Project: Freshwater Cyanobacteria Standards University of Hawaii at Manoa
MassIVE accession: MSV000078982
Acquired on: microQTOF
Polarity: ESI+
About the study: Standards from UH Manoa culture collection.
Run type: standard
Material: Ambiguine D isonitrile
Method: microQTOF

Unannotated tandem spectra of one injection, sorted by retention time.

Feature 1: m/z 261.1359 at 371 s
261.1342 100
215.1499 7

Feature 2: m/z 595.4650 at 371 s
595.4662 100
340.2062 43
357.2366 33
325.1862 20
341.2066 18
310.1657 13
342.2109 10
273.1451 8
272.1435 7
326.1925 7
358.2393 7
257.1292 7
327.1957 6
328.2104 5
256.1112 5
271.1426 5
324.1769 5
246.1297 5
315.1905 4
282.1401 4
478.8668 4
242.0996 4
268.3049 4
311.1609 4
298.1682 3
343.2078 3
435.8589 3
260.1458 3

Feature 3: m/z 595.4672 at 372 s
595.4658 100
340.2083 34
325.1831 23
357.2344 16
272.1477 15
341.2075 14
342.2140 14
310.1618 12
273.1491 8
327.1886 8
358.2383 6
257.1202 5
286.1575 5
288.1606 4
300.1766 4
298.1615 3
271.1364 3
285.1534 3
246.1316 3
284.1534 3
299.1699 3
312.1702 3
343.2158 3
330.2212 3
311.1671 2
326.1866 2
506.5722 2
328.1903 2

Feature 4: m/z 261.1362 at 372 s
261.1361 100
245.1307 12
64.9384 7
248.1439 6
68.0408 2

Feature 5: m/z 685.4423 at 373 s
685.4426 100
683.5517 3
683.8050 2
491.2854 2
595.0421 2
359.1384 2
659.3735 2
665.3945 2
424.4528 1
429.0750 1
546.3533 1
682.1058 1
361.0254 1
647.3408 1
296.3298 1
469.2013 1
640.9905 1
343.9959 1
643.0256 1
306.1874 1
315.1870 1
341.0230 1
358.2209 1
577.0953 1
637.3805 1
683.0995 1
405.2515 1
324.9832 1

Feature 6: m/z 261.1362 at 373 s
261.1370 100
244.1137 10

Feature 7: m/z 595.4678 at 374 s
595.4670 100
340.2076 45
357.2369 19
325.1863 17
310.1614 14
341.2115 13
272.1491 13
342.2148 7
327.1879 6
358.2354 4
283.1359 4
284.1499 4
326.1894 4
257.1233 3
273.1507 3
343.2116 3
285.1514 3
289.1752 3
311.1686 3
315.1970 2
270.1281 2
506.5823 2
298.1662 2
329.2002 2
288.1688 2
300.1743 2
274.1490 2
271.1391 2

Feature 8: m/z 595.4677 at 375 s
595.4662 100
340.2093 32
357.2357 15
325.1853 15
310.1606 14
341.2119 10
272.1482 9
327.1914 9
342.2094 8
358.2383 7
273.1467 6
326.1898 6
314.2003 4
311.1651 3
289.1761 3
315.1939 3
324.1850 3
256.1127 2
270.1352 2
313.1846 2
271.1344 2
328.2110 2
288.1701 2
260.1458 2
257.1278 2
296.1494 2
285.1566 2
230.1182 1

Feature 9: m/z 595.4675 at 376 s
595.4651 100
340.2065 32
357.2318 26
325.1849 18
341.2079 13
272.1429 11
310.1685 10
358.2261 7
342.2115 6
273.1407 5
343.2099 4
271.1368 3
327.1904 3
328.1955 3
359.2383 3
311.1719 3
593.5099 3
270.1362 2
246.1265 2
511.3693 2
300.1710 2
506.5730 2
526.4236 2
326.1939 2
330.2242 2
258.1354 2
274.1405 2
288.1621 2

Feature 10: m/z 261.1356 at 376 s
261.1375 100
243.1089 9
247.1308 7

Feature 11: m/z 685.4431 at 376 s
685.4408 100
436.9408 2
308.2992 2
601.5128 1
398.3517 1
431.3226 1
615.4283 1
681.5540 1
373.3004 1
598.3120 1
630.0630 1
683.4628 1
603.4686 1
681.9982 1
609.3551 1
648.3709 1
665.4932 1
300.1828 1
567.4578 1
429.1093 1
441.2151 1
301.1555 1
513.3717 1
242.9499 1
669.5281 1
577.4476 1
496.2572 1
533.0257 1

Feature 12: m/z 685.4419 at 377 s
685.4426 100
523.0213 1
683.4458 1
401.1045 1
682.0372 1
436.3414 1
648.4521 1
313.2774 1
619.4833 1
428.2963 1
527.4039 1
682.5443 1
431.2961 1
578.4896 1
681.5663 1
496.2572 1
681.7995 1
682.3436 1
648.0626 1
334.2180 1
605.4746 1
599.4508 1
607.1227 1
651.5074 1
